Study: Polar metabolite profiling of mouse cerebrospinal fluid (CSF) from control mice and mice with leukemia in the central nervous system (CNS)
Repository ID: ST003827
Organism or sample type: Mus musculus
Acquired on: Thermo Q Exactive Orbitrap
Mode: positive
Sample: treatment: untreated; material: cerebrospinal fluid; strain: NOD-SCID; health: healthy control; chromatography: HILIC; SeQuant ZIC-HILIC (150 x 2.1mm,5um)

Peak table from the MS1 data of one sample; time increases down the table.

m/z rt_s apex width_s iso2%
115.123 213 3.5e5 52 -
428.249 213 3.0e5 59 -
329.097 213 2.8e5 17 -
576.377 213 2.7e5 10 -
316.186 213 2.5e5 25 -
100.076 215 2.5e6 19 -
257.113 215 2.0e6 25 -
269.113 215 1.6e6 44 -
178.107 215 1.0e6 19 -
211.088 215 9.1e5 22 -
218.102 215 7.5e5 67 -
377.161 215 7.2e5 14 -
398.239 215 6.0e5 48 -
298.091 215 5.8e5 27 -
305.141 215 5.5e5 11 -
311.086 215 5.3e5 22 -
185.024 215 4.7e5 17 -
216.019 215 4.1e5 17 -
262.164 215 3.8e5 78 -
167.154 215 3.4e5 81 -
433.228 215 3.3e5 38 -
397.255 215 3.3e5 19 -
249.144 215 3.2e5 25 -
113.059 215 3.1e5 13 -
387.055 215 3.1e5 13 -
317.181 215 2.9e5 16 -
260.149 215 2.9e5 49 -
326.151 215 2.5e5 10 -
905.891 215 2.2e5 21 -
114.068 216 2.5e6 11 -
218.186 216 8.7e5 11 -
145.072 216 5.8e5 10 -
220.165 216 4.8e5 17 -
352.214 216 4.8e5 46 -
234.077 216 4.3e5 80 -
431.783 218 5.6e5 33 -
387.084 218 5.3e5 60 -
206.092 218 3.3e5 33 -
224.112 218 2.8e5 10 -
466.906 219 2.6e6 25 16
113.067 219 2.3e6 8 -
113.074 219 1.5e6 14 -
482.905 219 1.3e6 22 -
256.081 219 1.1e6 52 -
113.102 219 9.5e5 13 -
129.074 219 7.8e5 19 -
207.076 219 5.1e5 21 -
266.670 219 4.6e5 41 -
123.040 219 3.0e5 17 -
82.052 219 2.6e5 14 -
113.079 221 4.2e5 17 -
245.065 221 3.6e5 32 -
289.072 223 3.2e5 6 -
548.009 223 3.0e5 8 -
156.077 223 2.7e5 13 -
113.083 223 2.2e5 11 -
113.067 224 2.0e6 16 -
113.068 224 1.5e6 8 -
248.076 224 1.1e6 14 -
291.070 224 8.8e5 43 -
323.104 224 8.8e5 11 -
113.104 224 8.4e5 13 -
113.039 224 7.1e5 14 -
127.091 224 4.5e5 10 -
251.083 224 4.5e5 10 -
382.069 224 4.4e5 36 -
342.081 224 3.7e5 25 -
393.285 224 2.5e5 16 -
873.920 226 1.5e6 32 -
219.133 226 1.1e6 29 -
846.903 226 5.6e5 17 -
157.030 226 4.5e5 8 -
197.055 226 4.3e5 19 -
336.164 226 4.0e5 75 -
572.008 226 3.5e5 17 -
302.103 226 2.6e5 11 -
113.076 227 1.1e6 21 -
235.007 227 1.0e6 13 -
268.049 227 8.0e5 10 -
155.045 227 6.0e5 30 -
141.102 227 4.7e5 14 -
312.129 227 4.5e5 19 -
286.072 227 4.1e5 8 -
395.088 227 3.8e5 8 -
375.091 227 3.7e5 21 -
252.033 227 3.1e5 13 -
173.044 227 3.1e5 22 -
280.102 227 2.9e5 25 -
274.175 227 2.4e5 35 -
316.186 227 2.4e5 59 -
115.039 229 1.7e6 17 -
192.123 229 1.3e6 48 -
99.055 229 1.2e6 16 -
113.023 229 5.5e5 14 -
229.064 229 5.0e5 14 -
113.077 229 5.0e5 21 -
422.976 229 4.4e5 60 -
268.117 229 3.0e5 32 -
214.107 229 2.5e5 41 -
150.055 231 2.0e6 16 -
158.190 231 1.4e6 22 -
175.079 231 9.2e5 17 -
127.050 231 6.0e5 22 -
875.916 231 6.0e5 30 -
566.001 231 5.6e5 57 -
182.117 231 5.5e5 19 -
211.140 231 4.1e5 38 -
328.102 231 2.7e5 33 -
284.196 231 2.5e5 21 -
263.123 231 2.3e5 21 -
200.103 231 2.2e5 17 -
231.083 231 2.1e5 13 -
214.155 232 2.8e6 41 -
262.091 232 8.5e5 51 -
229.118 232 7.8e5 99 -
404.118 232 6.7e5 40 -
122.060 232 5.0e5 24 -
345.081 232 4.1e5 54 -
278.123 232 3.2e5 40 -
197.128 232 3.1e5 29 -
205.154 232 2.5e5 19 -
161.092 234 7.8e5 19 -
214.090 234 6.7e5 46 -
189.087 234 5.5e5 22 -
446.009 234 5.2e5 65 -
226.071 234 5.0e5 65 -
257.090 234 4.0e5 11 -
132.102 234 3.7e5 17 -
118.050 234 3.5e5 43 -
170.092 234 3.4e5 25 -
260.123 234 2.6e5 11 -
275.075 234 2.5e5 22 -
278.144 234 2.4e5 27 -
261.060 234 2.3e5 36 -
260.112 235 3.0e5 57 -
208.060 237 2.4e5 25 -
246.097 238 1.0e6 36 -
151.079 238 3.4e5 25 -
257.087 238 2.6e5 11 -
240.086 240 1.3e6 19 -
172.051 240 7.9e5 14 -
361.207 240 7.7e5 51 -
334.196 240 7.4e5 65 -
258.073 240 3.7e5 59 -
172.070 240 3.4e5 22 -
261.144 240 2.6e5 54 -
269.100 240 2.6e5 17 -
222.079 240 2.4e5 13 -
114.055 242 1.4e6 25 -
172.054 242 8.2e5 14 -
290.149 242 8.0e5 25 -
173.057 242 5.1e5 17 -
314.105 242 3.7e5 32 -
257.062 242 3.6e5 68 -
241.150 242 3.4e5 29 -
252.107 243 1.5e6 25 -
136.062 243 1.5e6 36 -
231.133 243 1.1e6 59 -
410.940 243 1.1e6 60 -
160.133 243 8.2e5 27 -
210.123 243 6.6e5 24 -
362.228 243 6.0e5 76 -
294.100 243 4.1e5 19 -
247.082 243 3.2e5 62 -
287.179 243 2.8e5 44 -
234.133 245 4.8e5 70 -
171.998 245 3.1e5 8 -
232.027 245 3.0e5 19 -
354.119 245 2.6e5 49 -
247.128 245 2.3e5 17 -
198.056 245 2.2e5 13 -
112.050 245 2.1e5 17 -
279.154 246 1.4e6 29 -
81.045 246 1.0e6 140 -
172.068 246 8.6e5 21 -
158.100 246 4.9e5 35 -
136.097 246 3.3e5 13 -
172.120 246 3.0e5 16 -
145.985 246 2.5e5 49 -
172.072 246 2.2e5 11 -
166.050 246 2.2e5 67 -
230.065 248 1.5e6 21 -
841.948 248 9.0e5 51 -
209.102 248 6.6e5 43 -
291.154 248 4.4e5 32 -
191.081 248 2.6e5 24 -
843.945 250 2.6e5 21 -
270.096 251 2.7e6 24 -
74.060 251 1.6e6 16 -
191.102 251 4.4e5 25 -
295.149 251 3.9e5 29 -
206.083 251 3.3e5 22 -
352.065 251 2.2e5 17 -
138.055 253 1.8e6 16 -
257.090 253 3.7e5 10 -
335.105 253 2.1e5 32 -
300.071 254 4.6e5 33 -
318.165 254 2.8e5 30 -
227.066 254 2.7e5 24 -
126.066 254 2.4e5 24 -
